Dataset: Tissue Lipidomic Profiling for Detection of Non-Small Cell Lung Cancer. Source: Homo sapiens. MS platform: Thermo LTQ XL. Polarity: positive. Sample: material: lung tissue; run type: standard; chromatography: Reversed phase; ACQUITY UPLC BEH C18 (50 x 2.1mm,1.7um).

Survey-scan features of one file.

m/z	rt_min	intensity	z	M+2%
481.4725	2.47	1.4e5	-	-
313.1988	2.47	9.4e4	-	-
425.3046	2.47	9.0e4	-	-
350.2304	2.47	8.6e4	-	-
467.1942	2.47	8.5e4	-	-
134.0813	2.47	6.1e4	-	-
478.1781	2.49	2.2e5	-	-
371.1012	2.49	1.9e5	-	-
223.0635	2.49	1.4e5	-	-
332.3312	2.49	1.4e5	-	-
324.3262	2.49	9.5e4	-	-
297.0826	2.49	8.8e4	-	-
145.0495	2.49	8.2e4	-	-
180.0867	2.49	8.2e4	-	-
251.1432	2.51	8.3e4	-	-
500.3013	2.51	7.8e4	-	-
112.0873	2.51	7.0e4	-	-
231.2513	2.51	6.4e4	-	-
790.6721	2.53	1.6e5	-	-
550.1447	2.53	1.0e5	-	-
136.1121	2.55	7.8e4	-	-
170.0964	2.55	5.8e4	-	-
175.1190	2.57	1.2e5	-	-
141.9834	2.57	8.5e4	-	-
199.0754	2.57	8.4e4	-	-
445.4006	2.57	8.2e4	-	-
168.0162	2.57	7.9e4	-	-
211.1328	2.57	5.9e4	-	-
298.2435	2.59	2.0e5	-	-
145.1053	2.59	1.8e5	-	-
429.3885	2.59	1.6e5	-	-
435.3275	2.59	1.1e5	-	-
157.1223	2.59	9.9e4	-	-
220.1695	2.59	8.9e4	-	-
267.0951	2.59	8.7e4	-	-
236.1676	2.59	8.0e4	-	-
155.1066	2.59	7.0e4	-	-
327.2525	2.59	6.7e4	-	-
204.0544	2.59	6.0e4	-	-
116.0821	2.61	1.0e5	-	-
